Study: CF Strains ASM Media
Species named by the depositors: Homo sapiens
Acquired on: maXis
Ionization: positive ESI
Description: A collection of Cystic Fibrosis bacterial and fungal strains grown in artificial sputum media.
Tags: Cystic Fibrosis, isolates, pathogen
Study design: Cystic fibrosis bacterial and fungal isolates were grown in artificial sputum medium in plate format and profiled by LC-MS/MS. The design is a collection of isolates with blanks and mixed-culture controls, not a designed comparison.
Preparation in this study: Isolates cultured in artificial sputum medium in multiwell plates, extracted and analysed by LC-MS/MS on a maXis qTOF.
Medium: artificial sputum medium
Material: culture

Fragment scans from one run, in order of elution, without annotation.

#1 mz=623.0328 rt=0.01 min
<pre>
204.9733 (37)
250.9763 (22)
267.9427 (35)
349.9580 (31)
393.9715 (98)
475.9925 (32)
477.9883 (25)
540.0051 (100)
558.0181 (42)
623.0310 (98)
</pre>

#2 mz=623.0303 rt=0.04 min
<pre>
289.9471 (26)
393.9725 (29)
415.9688 (42)
455.9827 (28)
456.9949 (31)
477.9864 (23)
540.0072 (81)
541.0139 (40)
558.0135 (34)
623.0312 (100)
</pre>

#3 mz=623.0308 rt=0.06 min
<pre>
290.0071 (18)
290.9355 (24)
353.9584 (34)
393.9750 (22)
413.9783 (20)
475.9904 (18)
477.9865 (21)
540.0061 (66)
558.0132 (36)
623.0318 (100)
</pre>

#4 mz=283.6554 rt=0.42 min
<pre>
110.0379 (8)
110.0706 (8)
112.1154 (7)
129.1361 (7)
132.1069 (8)
135.0326 (15)
150.0787 (9)
152.0584 (100)
154.0840 (11)
192.1323 (7)
</pre>

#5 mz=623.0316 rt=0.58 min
<pre>
307.9662 (21)
352.9392 (29)
393.9704 (32)
455.9977 (20)
458.3112 (21)
475.9966 (39)
477.9928 (65)
540.0059 (51)
558.0137 (30)
623.0343 (100)
</pre>

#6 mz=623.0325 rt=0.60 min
<pre>
246.9211 (21)
287.9444 (23)
330.9389 (20)
332.0806 (22)
353.9573 (26)
477.9893 (63)
478.0612 (24)
540.0028 (100)
541.0070 (34)
623.0316 (96)
</pre>

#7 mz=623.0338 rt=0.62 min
<pre>
136.0597 (43)
322.0529 (23)
329.9604 (24)
393.9680 (41)
415.9779 (30)
477.9846 (49)
540.0115 (85)
541.0057 (41)
558.0183 (32)
623.0322 (100)
</pre>

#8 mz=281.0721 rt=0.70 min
<pre>
87.0469 (10)
105.0715 (9)
107.0367 (14)
110.0345 (16)
134.0471 (9)
135.0327 (35)
151.0836 (9)
152.0575 (100)
173.0360 (8)
214.1114 (9)
</pre>

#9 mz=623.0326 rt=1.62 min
<pre>
331.9598 (40)
393.9692 (33)
413.9821 (42)
455.9812 (53)
475.9983 (48)
477.9956 (42)
540.0041 (100)
558.0216 (73)
559.0052 (32)
623.0332 (94)
</pre>

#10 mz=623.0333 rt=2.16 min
<pre>
291.9381 (32)
298.8942 (21)
306.8751 (21)
331.0146 (25)
331.9525 (20)
351.9626 (28)
455.9860 (26)
477.9932 (50)
540.0037 (74)
623.0307 (100)
</pre>

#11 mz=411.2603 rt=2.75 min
<pre>
124.0505 (17)
129.1003 (25)
136.0621 (19)
171.1456 (17)
172.1118 (17)
187.1097 (21)
213.1233 (100)
239.1154 (22)
267.0275 (17)
297.7924 (17)
</pre>

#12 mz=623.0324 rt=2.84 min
<pre>
112.0545 (24)
171.0795 (45)
333.1516 (28)
351.1784 (24)
393.9763 (30)
413.9741 (24)
477.9876 (24)
540.0074 (55)
558.0100 (34)
623.0300 (100)
</pre>

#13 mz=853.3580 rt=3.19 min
<pre>
239.0968 (15)
242.1102 (18)
253.1158 (13)
268.1361 (14)
353.2111 (15)
357.2467 (14)
369.2523 (14)
396.8390 (14)
407.1950 (100)
644.0059 (21)
</pre>

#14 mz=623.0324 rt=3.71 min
<pre>
169.1360 (22)
245.1187 (20)
331.9482 (23)
349.1624 (22)
396.1937 (22)
455.9805 (30)
477.9820 (32)
524.3441 (20)
540.0067 (70)
623.0346 (100)
</pre>

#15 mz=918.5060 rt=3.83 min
<pre>
295.1974 (62)
332.2017 (46)
355.0594 (52)
419.1652 (57)
572.3088 (49)
659.7385 (48)
674.3134 (48)
688.3746 (49)
767.5999 (58)
918.5115 (100)
</pre>

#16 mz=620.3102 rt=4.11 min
<pre>
136.0745 (45)
329.9523 (50)
385.1771 (38)
393.9729 (57)
415.1947 (37)
455.9856 (53)
476.0078 (75)
540.0062 (100)
542.0615 (37)
558.0213 (70)
</pre>

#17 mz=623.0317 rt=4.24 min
<pre>
324.1036 (26)
413.9813 (23)
415.9664 (45)
455.9800 (34)
475.9883 (22)
477.9900 (56)
540.0062 (54)
541.0023 (26)
558.0183 (26)
623.0353 (100)
</pre>

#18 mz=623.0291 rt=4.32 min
<pre>
110.0749 (52)
115.0752 (20)
262.1803 (22)
393.9671 (21)
413.9747 (24)
475.9980 (23)
477.9956 (62)
540.0049 (88)
558.0176 (24)
623.0329 (100)
</pre>

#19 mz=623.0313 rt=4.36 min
<pre>
125.9944 (52)
331.9573 (30)
415.9706 (29)
455.9878 (35)
475.9946 (34)
477.9935 (95)
540.0087 (100)
558.0118 (31)
602.0342 (28)
623.0262 (92)
</pre>

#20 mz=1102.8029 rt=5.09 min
<pre>
538.9178 (6)
540.9145 (29)
542.9091 (30)
543.9249 (7)
560.8992 (63)
561.8988 (13)
562.8958 (100)
563.8976 (23)
564.8939 (43)
603.9306 (6)
</pre>

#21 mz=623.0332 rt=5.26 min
<pre>
257.9522 (26)
341.3692 (22)
393.9644 (28)
415.9607 (33)
456.0002 (34)
475.9889 (34)
540.0070 (55)
549.1005 (24)
558.0179 (41)
623.0325 (100)
</pre>

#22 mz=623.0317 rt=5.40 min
<pre>
214.0705 (26)
228.1442 (23)
246.9237 (24)
333.9444 (25)
409.1673 (25)
455.9823 (27)
477.9823 (40)
540.0071 (100)
558.0125 (29)
623.0358 (75)
</pre>

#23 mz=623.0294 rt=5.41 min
<pre>
268.9794 (32)
349.9648 (31)
353.9713 (33)
371.2216 (34)
409.1647 (49)
410.1695 (39)
478.9876 (38)
540.0049 (76)
558.0143 (44)
623.0331 (100)
</pre>

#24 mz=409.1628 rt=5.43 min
<pre>
189.0807 (13)
199.1134 (14)
199.1526 (13)
202.1090 (17)
213.9982 (13)
215.0667 (12)
241.1238 (12)
247.1898 (13)
353.9820 (13)
409.1630 (100)
</pre>

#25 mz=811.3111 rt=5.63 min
<pre>
214.7579 (2)
368.1458 (2)
409.1634 (12)
410.1687 (5)
419.9557 (2)
425.1378 (100)
425.2426 (2)
426.1408 (26)
427.1367 (16)
428.1485 (3)
</pre>

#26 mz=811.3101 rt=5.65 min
<pre>
189.0861 (2)
274.0272 (2)
311.1452 (2)
409.1630 (7)
424.3296 (2)
425.1376 (100)
426.1382 (25)
427.1377 (18)
428.1378 (2)
457.7198 (2)
</pre>

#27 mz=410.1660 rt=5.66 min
<pre>
108.0137 (7)
144.9892 (10)
148.1126 (10)
157.0070 (9)
172.8138 (8)
190.1398 (7)
289.1066 (26)
290.1001 (8)
316.2393 (11)
410.1659 (100)
</pre>

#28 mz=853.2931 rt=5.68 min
<pre>
118.0950 (7)
234.8342 (7)
409.1581 (100)
410.1683 (30)
422.6929 (8)
463.0905 (13)
465.2665 (9)
467.1177 (9)
471.1491 (8)
805.0579 (8)
</pre>

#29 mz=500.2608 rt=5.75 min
<pre>
110.0728 (13)
121.0708 (11)
146.1067 (13)
185.0459 (11)
242.2885 (12)
247.1269 (12)
256.2149 (13)
358.9920 (14)
409.1584 (100)
410.1678 (24)
</pre>

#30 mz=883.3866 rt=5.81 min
<pre>
92.8797 (7)
198.8611 (9)
245.1408 (7)
297.1347 (12)
297.1856 (9)
397.1365 (8)
453.1870 (100)
454.1907 (26)
455.2230 (7)
487.3243 (7)
</pre>

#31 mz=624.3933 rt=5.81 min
<pre>
123.1224 (9)
170.9663 (9)
185.9830 (9)
331.9522 (10)
453.1826 (10)
454.1947 (9)
477.9872 (18)
520.0069 (9)
540.0034 (22)
622.0273 (100)
</pre>

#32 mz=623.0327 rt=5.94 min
<pre>
126.8870 (22)
267.9440 (24)
331.9540 (30)
351.9625 (22)
391.1571 (23)
393.9646 (26)
415.9803 (29)
540.0031 (69)
558.0268 (30)
623.0349 (100)
</pre>

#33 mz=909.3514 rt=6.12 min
<pre>
437.1933 (100)
438.1964 (14)
439.2096 (5)
471.1649 (5)
491.1293 (5)
492.1372 (4)
495.1580 (11)
496.1609 (5)
497.1429 (5)
499.1618 (4)
</pre>

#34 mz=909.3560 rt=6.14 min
<pre>
283.0203 (9)
378.9871 (8)
383.7424 (9)
400.2079 (10)
437.1949 (100)
438.1972 (33)
491.1333 (15)
492.1414 (8)
495.1508 (18)
498.1649 (9)
</pre>

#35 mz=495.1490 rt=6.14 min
<pre>
98.9804 (11)
119.0875 (12)
125.0007 (12)
131.0746 (11)
144.0071 (11)
184.0710 (10)
195.0195 (10)
303.1222 (10)
437.1927 (100)
438.1914 (33)
</pre>

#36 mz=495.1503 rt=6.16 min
<pre>
125.0109 (10)
133.0964 (9)
174.1044 (10)
215.1743 (9)
277.0957 (12)
395.0470 (11)
436.3660 (14)
437.1928 (100)
438.1953 (27)
439.2234 (10)
</pre>

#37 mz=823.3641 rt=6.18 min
<pre>
104.1120 (13)
175.0421 (11)
245.9379 (11)
411.4160 (12)
437.1924 (100)
438.1949 (53)
439.1968 (11)
507.0377 (11)
511.1056 (11)
549.4775 (11)
</pre>

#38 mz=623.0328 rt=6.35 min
<pre>
90.9854 (18)
165.9408 (17)
204.1803 (20)
246.9245 (18)
318.8828 (19)
455.9940 (28)
478.0007 (31)
540.0034 (57)
558.0200 (20)
623.0325 (100)
</pre>

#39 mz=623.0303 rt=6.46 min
<pre>
123.0805 (28)
202.1033 (28)
265.9501 (30)
413.9887 (39)
415.9719 (44)
455.9760 (61)
477.9894 (73)
540.0089 (100)
558.0113 (34)
623.0308 (98)
</pre>

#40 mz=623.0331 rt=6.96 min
<pre>
265.2694 (36)
283.0188 (45)
329.9700 (21)
342.3065 (23)
391.9672 (27)
413.9709 (21)
477.9868 (27)
478.9934 (25)
540.0049 (24)
623.0272 (100)
</pre>

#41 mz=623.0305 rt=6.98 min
<pre>
92.0062 (35)
177.1154 (34)
283.0226 (52)
341.3075 (79)
391.9833 (61)
393.9736 (50)
415.9843 (32)
455.9840 (33)
540.0024 (98)
623.0341 (100)
</pre>

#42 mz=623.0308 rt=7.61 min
<pre>
232.0615 (43)
388.0852 (47)
396.9501 (44)
455.9783 (56)
475.9968 (56)
477.9836 (59)
540.0052 (55)
558.0233 (89)
620.4409 (44)
623.0336 (100)
</pre>

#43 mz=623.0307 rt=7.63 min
<pre>
177.1129 (47)
290.1749 (33)
292.9310 (63)
373.9659 (43)
393.9854 (32)
413.9765 (39)
415.9689 (91)
477.9814 (34)
540.0076 (89)
623.0301 (100)
</pre>

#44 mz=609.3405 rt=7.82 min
<pre>
81.0576 (7)
104.1070 (12)
112.0777 (8)
184.0773 (11)
254.1255 (8)
310.3040 (7)
323.0700 (8)
425.3930 (10)
467.3733 (7)
609.3407 (100)
</pre>

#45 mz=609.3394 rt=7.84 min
<pre>
138.0588 (8)
167.0898 (6)
184.0755 (14)
258.2780 (7)
267.9248 (6)
293.1726 (6)
395.4032 (6)
421.3296 (6)
452.2420 (7)
609.3402 (100)
</pre>

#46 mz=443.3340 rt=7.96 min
<pre>
119.0822 (12)
165.1604 (14)
167.0794 (11)
176.0641 (11)
184.0712 (15)
258.2397 (15)
281.1476 (12)
341.3177 (12)
404.1028 (12)
443.3329 (100)
</pre>

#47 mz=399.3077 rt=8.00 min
<pre>
86.1001 (14)
95.0861 (10)
106.0662 (9)
130.0617 (16)
185.0732 (9)
191.1775 (8)
254.9250 (12)
265.2730 (8)
313.3336 (9)
399.3084 (100)
</pre>

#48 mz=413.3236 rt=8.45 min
<pre>
104.9922 (20)
119.0953 (18)
132.0644 (15)
189.0426 (16)
211.1609 (18)
323.3101 (20)
328.2722 (16)
408.0529 (18)
411.4812 (17)
413.3249 (100)
</pre>

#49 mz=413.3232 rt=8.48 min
<pre>
84.0799 (26)
97.0638 (14)
202.8530 (12)
217.1064 (14)
264.2692 (14)
267.1283 (12)
319.3050 (15)
355.1874 (13)
356.0533 (17)
413.3246 (100)
</pre>

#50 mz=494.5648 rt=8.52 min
<pre>
98.9904 (10)
137.0981 (11)
137.8206 (10)
239.1584 (12)
242.2888 (9)
270.3115 (13)
363.1649 (16)
384.2805 (11)
441.1835 (9)
494.5659 (100)
</pre>

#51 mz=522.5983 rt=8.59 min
<pre>
85.0997 (12)
87.0453 (12)
117.0972 (13)
161.1339 (11)
173.0207 (12)
184.0724 (22)
236.0609 (12)
261.1679 (11)
390.2464 (11)
522.5948 (100)
</pre>

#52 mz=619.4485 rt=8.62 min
<pre>
99.0795 (47)
137.1028 (49)
184.0740 (75)
264.2659 (100)
265.2747 (46)
286.3074 (48)
300.2397 (52)
484.3710 (56)
540.0065 (54)
617.5129 (87)
</pre>

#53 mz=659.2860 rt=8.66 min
<pre>
79.0746 (12)
145.0516 (13)
163.0648 (12)
169.0716 (12)
185.0759 (13)
283.2582 (14)
394.1157 (16)
495.2593 (13)
584.2794 (13)
659.2883 (100)
</pre>

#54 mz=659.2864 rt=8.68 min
<pre>
225.1462 (7)
264.2686 (7)
526.1874 (17)
582.2458 (11)
584.2620 (8)
613.0413 (7)
613.5483 (6)
656.4701 (7)
657.5051 (7)
659.2878 (100)
</pre>

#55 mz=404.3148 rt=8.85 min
<pre>
120.0844 (35)
121.0842 (27)
123.1178 (36)
182.0852 (47)
183.0853 (28)
184.0757 (100)
216.9215 (27)
264.2975 (30)
265.1691 (30)
402.3222 (34)
</pre>

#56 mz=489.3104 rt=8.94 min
<pre>
105.0716 (12)
140.0699 (10)
173.0780 (10)
200.0541 (9)
346.0939 (9)
359.2070 (8)
363.1791 (9)
433.1377 (9)
487.3942 (10)
489.3086 (100)
</pre>

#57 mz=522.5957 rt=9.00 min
<pre>
149.0212 (6)
240.2630 (5)
249.0901 (6)
264.2699 (7)
270.3113 (6)
291.1166 (5)
306.2797 (5)
309.2299 (5)
331.9988 (5)
522.5951 (100)
</pre>

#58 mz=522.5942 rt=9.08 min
<pre>
86.0963 (5)
87.0488 (5)
211.0963 (5)
242.2916 (5)
265.0784 (5)
270.3152 (10)
381.3979 (5)
432.2729 (5)
509.2286 (5)
522.5962 (100)
</pre>

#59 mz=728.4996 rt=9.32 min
<pre>
129.0007 (5)
157.1043 (4)
184.0739 (100)
244.1582 (5)
273.1921 (4)
587.4580 (5)
587.5319 (6)
591.5339 (11)
725.5673 (6)
728.5007 (6)
</pre>

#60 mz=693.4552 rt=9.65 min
<pre>
184.0742 (25)
204.0846 (19)
221.1053 (17)
249.1117 (20)
312.9999 (18)
437.2091 (26)
551.5052 (26)
689.6237 (28)
691.5106 (100)
693.4570 (48)
</pre>

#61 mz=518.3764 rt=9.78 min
<pre>
249.0701 (18)
305.1324 (37)
361.1935 (100)
361.2494 (11)
362.1961 (20)
363.1973 (10)
417.2549 (53)
418.2637 (21)
474.3252 (14)
515.3591 (12)
</pre>

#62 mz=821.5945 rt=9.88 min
<pre>
110.0499 (10)
124.0947 (10)
180.1360 (10)
184.0743 (77)
185.0781 (27)
305.9808 (12)
520.5093 (14)
577.5248 (11)
755.5972 (9)
821.5928 (100)
</pre>

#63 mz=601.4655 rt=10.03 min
<pre>
123.1259 (8)
127.0774 (7)
163.1483 (8)
327.1920 (7)
376.2060 (13)
395.3315 (7)
431.3436 (7)
473.2986 (7)
599.6240 (8)
601.4642 (100)
</pre>

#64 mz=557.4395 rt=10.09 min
<pre>
87.0470 (11)
121.0818 (11)
125.1332 (10)
188.0516 (12)
199.1862 (11)
203.0171 (14)
218.0680 (12)
254.2652 (12)
254.2874 (11)
557.4376 (100)
</pre>

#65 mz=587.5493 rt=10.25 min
<pre>
119.0866 (5)
123.1136 (5)
175.0739 (5)
177.1368 (5)
181.0820 (5)
265.2052 (5)
298.2420 (5)
377.1403 (5)
545.3619 (6)
587.5477 (100)
</pre>

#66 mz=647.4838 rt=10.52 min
<pre>
165.1016 (15)
184.0738 (14)
233.1831 (13)
262.2487 (16)
264.2695 (36)
354.2585 (15)
380.3894 (13)
532.2438 (13)
644.5217 (14)
647.4841 (100)
</pre>

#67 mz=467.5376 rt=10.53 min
<pre>
243.2765 (15)
255.2834 (12)
270.3088 (30)
280.2846 (11)
321.1862 (12)
322.3474 (27)
326.3008 (15)
341.1227 (12)
368.3488 (17)
467.5383 (100)
</pre>

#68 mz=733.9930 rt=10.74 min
<pre>
177.1209 (28)
184.0733 (100)
480.5276 (18)
591.5344 (28)
615.5036 (15)
616.5027 (19)
617.5118 (19)
730.5382 (17)
731.5051 (23)
733.9978 (21)
</pre>

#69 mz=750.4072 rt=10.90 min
<pre>
97.0639 (11)
200.1219 (12)
437.3672 (11)
606.5478 (15)
693.3467 (12)
709.3751 (100)
710.3799 (62)
711.3824 (46)
712.3878 (30)
747.4890 (12)
</pre>

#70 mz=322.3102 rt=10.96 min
<pre>
80.9501 (14)
97.0517 (9)
110.0606 (11)
111.0654 (10)
124.0966 (9)
145.9767 (10)
180.0796 (11)
212.2042 (14)
320.2921 (11)
322.3092 (100)
</pre>

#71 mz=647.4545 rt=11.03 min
<pre>
161.1290 (23)
181.0875 (18)
239.1589 (18)
262.2548 (18)
264.2654 (24)
265.2768 (20)
282.2736 (31)
347.1772 (20)
441.2885 (20)
647.4470 (100)
</pre>

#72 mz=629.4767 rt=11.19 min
<pre>
103.0785 (10)
319.2216 (9)
342.9292 (12)
438.4088 (10)
540.4446 (10)
571.3794 (9)
572.4585 (11)
626.5726 (10)
627.8420 (11)
629.4774 (100)
</pre>

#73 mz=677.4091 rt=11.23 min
<pre>
101.0643 (17)
277.2127 (17)
351.2506 (18)
577.5233 (27)
578.5242 (22)
674.5142 (19)
674.6467 (20)
675.4752 (28)
675.5175 (39)
677.4081 (100)
</pre>

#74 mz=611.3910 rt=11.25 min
<pre>
87.0435 (14)
95.0630 (13)
277.2078 (13)
281.3116 (15)
283.2720 (16)
314.2216 (14)
342.7633 (14)
389.2538 (15)
582.8637 (13)
609.3367 (100)
</pre>

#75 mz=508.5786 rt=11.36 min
<pre>
159.1161 (9)
242.2419 (9)
252.2736 (11)
256.2625 (22)
264.2692 (21)
270.3079 (9)
282.2766 (10)
492.5451 (10)
502.1833 (10)
508.5761 (100)
</pre>

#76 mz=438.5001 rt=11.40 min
<pre>
133.0845 (11)
173.0275 (9)
186.2262 (11)
212.1055 (9)
323.1619 (10)
360.3177 (12)
371.1595 (12)
397.2019 (12)
436.3959 (13)
438.4998 (100)
</pre>

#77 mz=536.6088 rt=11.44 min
<pre>
149.0436 (17)
262.2495 (20)
281.0517 (32)
281.2940 (17)
282.2789 (100)
282.3092 (27)
283.2810 (28)
299.0603 (23)
534.5759 (21)
536.6122 (48)
</pre>

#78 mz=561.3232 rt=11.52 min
<pre>
181.0787 (13)
264.2663 (19)
280.2710 (15)
299.3095 (20)
515.3202 (18)
516.3129 (13)
559.3287 (13)
559.3828 (36)
559.5201 (100)
561.3251 (64)
</pre>

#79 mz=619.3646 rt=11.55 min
<pre>
186.1211 (19)
250.0166 (19)
264.2667 (27)
277.2614 (20)
353.9519 (22)
545.3664 (19)
602.5924 (20)
612.0175 (21)
616.5867 (21)
619.3663 (100)
</pre>

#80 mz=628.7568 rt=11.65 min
<pre>
186.1214 (78)
297.1652 (76)
337.2796 (82)
451.5240 (100)
466.8024 (74)
497.3589 (78)
582.3787 (80)
591.5240 (89)
626.3849 (80)
626.5419 (83)
</pre>

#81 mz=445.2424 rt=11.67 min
<pre>
98.9826 (15)
109.1033 (14)
118.0887 (15)
152.1020 (16)
198.1273 (14)
243.8540 (13)
270.1844 (14)
399.2410 (14)
443.3044 (20)
445.2414 (100)
</pre>

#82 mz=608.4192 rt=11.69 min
<pre>
198.1886 (3)
243.2922 (4)
266.2839 (4)
280.2687 (3)
280.2982 (3)
437.0558 (3)
489.3224 (4)
499.2394 (3)
605.4186 (5)
608.4212 (100)
</pre>

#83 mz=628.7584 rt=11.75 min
<pre>
313.2687 (14)
325.2818 (11)
417.8110 (13)
474.3231 (14)
499.3501 (11)
530.3710 (46)
531.3803 (18)
586.4398 (100)
587.4444 (26)
626.6945 (13)
</pre>

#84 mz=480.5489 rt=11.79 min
<pre>
158.9681 (10)
183.0958 (11)
218.9208 (11)
226.2295 (12)
228.2251 (11)
240.2689 (10)
254.2837 (16)
258.2773 (11)
464.5231 (12)
480.5474 (100)
</pre>

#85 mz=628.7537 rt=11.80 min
<pre>
175.1304 (34)
200.1184 (37)
270.2424 (33)
409.7720 (35)
467.3076 (34)
530.3763 (44)
586.4363 (100)
587.4341 (54)
591.4937 (72)
625.5371 (34)
</pre>

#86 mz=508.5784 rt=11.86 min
<pre>
250.2521 (14)
251.2310 (11)
254.2426 (11)
254.2886 (19)
303.1670 (14)
313.3788 (12)
448.3140 (14)
502.3349 (11)
506.5166 (12)
508.5799 (100)
</pre>

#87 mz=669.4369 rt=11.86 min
<pre>
109.0283 (9)
117.0904 (9)
174.1987 (10)
311.3201 (10)
454.2173 (10)
461.8067 (9)
603.6119 (11)
612.5330 (9)
624.5811 (10)
669.4368 (100)
</pre>

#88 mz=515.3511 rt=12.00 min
<pre>
88.0792 (15)
95.0860 (18)
146.0250 (14)
256.2765 (13)
283.0169 (16)
283.2607 (32)
389.2722 (13)
469.3167 (18)
513.5114 (23)
515.3541 (100)
</pre>

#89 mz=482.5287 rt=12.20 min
<pre>
103.0799 (15)
107.0899 (13)
226.2462 (15)
256.2716 (14)
258.2803 (16)
270.3173 (13)
327.1372 (14)
464.5224 (18)
480.5456 (100)
482.5303 (43)
</pre>

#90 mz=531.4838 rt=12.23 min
<pre>
161.0223 (21)
246.0622 (16)
275.1465 (16)
276.2291 (16)
317.3039 (17)
324.3536 (17)
362.6958 (16)
373.1812 (19)
473.1527 (19)
531.4838 (100)
</pre>

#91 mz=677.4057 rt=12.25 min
<pre>
157.1214 (12)
193.1335 (16)
203.1244 (14)
296.2534 (14)
529.4402 (13)
546.4662 (14)
551.3330 (13)
561.4467 (12)
674.6774 (12)
677.4138 (100)
</pre>

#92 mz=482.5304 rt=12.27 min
<pre>
162.0486 (14)
163.1258 (13)
212.1384 (14)
226.9484 (13)
230.2504 (13)
254.2831 (15)
314.0380 (19)
479.5142 (14)
480.5505 (100)
482.5258 (81)
</pre>

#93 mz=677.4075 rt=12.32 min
<pre>
177.1400 (14)
206.1397 (19)
207.2199 (17)
216.9197 (14)
243.2932 (14)
282.9514 (14)
512.0026 (15)
543.0408 (17)
559.9672 (15)
677.4098 (100)
</pre>

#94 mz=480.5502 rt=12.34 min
<pre>
112.1157 (9)
195.1586 (9)
236.2348 (9)
248.1471 (10)
254.2871 (13)
256.2949 (12)
258.2813 (10)
286.3176 (10)
416.2408 (13)
480.5457 (100)
</pre>

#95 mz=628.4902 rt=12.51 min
<pre>
87.0452 (9)
231.2629 (10)
321.2438 (10)
412.0135 (11)
475.4008 (13)
553.3853 (9)
560.5028 (100)
561.5039 (52)
586.4148 (10)
607.5560 (10)
</pre>

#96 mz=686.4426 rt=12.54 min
<pre>
139.0856 (16)
191.1770 (11)
217.1203 (14)
221.0807 (13)
560.4984 (100)
561.5003 (35)
562.5084 (15)
624.5109 (11)
683.4175 (11)
686.4409 (15)
</pre>

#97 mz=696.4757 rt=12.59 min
<pre>
158.0925 (13)
237.1950 (12)
292.2916 (11)
477.3875 (10)
560.5013 (100)
561.5053 (66)
562.5015 (18)
597.5040 (11)
599.4868 (13)
640.5049 (16)
</pre>

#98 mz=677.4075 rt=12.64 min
<pre>
115.0769 (14)
146.0918 (21)
150.1317 (16)
264.2641 (14)
293.3006 (13)
473.3723 (14)
551.3270 (26)
560.4941 (64)
561.5117 (19)
677.4078 (100)
</pre>

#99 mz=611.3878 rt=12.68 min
<pre>
150.0450 (11)
176.0724 (12)
279.7302 (11)
320.2262 (12)
337.1996 (15)
483.0123 (12)
490.0495 (12)
608.5373 (11)
609.3434 (100)
609.6147 (13)
</pre>

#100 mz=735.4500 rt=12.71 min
<pre>
115.0753 (17)
145.9987 (21)
184.0729 (46)
309.2757 (23)
457.2734 (21)
516.9015 (18)
597.4943 (32)
670.6000 (26)
696.4720 (18)
735.4462 (100)
</pre>

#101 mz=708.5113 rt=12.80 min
<pre>
431.8281 (15)
495.2671 (88)
496.2689 (25)
551.3314 (60)
552.3291 (33)
607.3884 (100)
608.3971 (25)
639.4970 (27)
663.4521 (73)
664.4551 (25)
</pre>

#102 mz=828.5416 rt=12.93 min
<pre>
124.0875 (9)
164.1145 (9)
165.1150 (19)
166.0984 (100)
166.1601 (8)
167.0982 (10)
264.2655 (16)
630.6110 (7)
685.4386 (9)
789.0214 (9)
</pre>

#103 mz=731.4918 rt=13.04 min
<pre>
184.0750 (20)
203.1301 (8)
328.0734 (6)
591.5417 (7)
685.4340 (13)
686.4377 (100)
686.5628 (9)
687.4420 (71)
688.4480 (35)
689.4507 (6)
</pre>

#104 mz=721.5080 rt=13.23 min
<pre>
184.0734 (50)
216.9235 (14)
372.7411 (13)
542.4933 (31)
576.5063 (17)
577.3336 (13)
577.5178 (100)
578.5254 (42)
579.5237 (37)
666.4852 (21)
</pre>

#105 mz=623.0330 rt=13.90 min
<pre>
289.9446 (30)
290.9339 (31)
393.9737 (51)
395.9634 (24)
475.9890 (36)
477.9910 (50)
540.0073 (87)
541.0010 (34)
558.0251 (23)
623.0331 (100)
</pre>
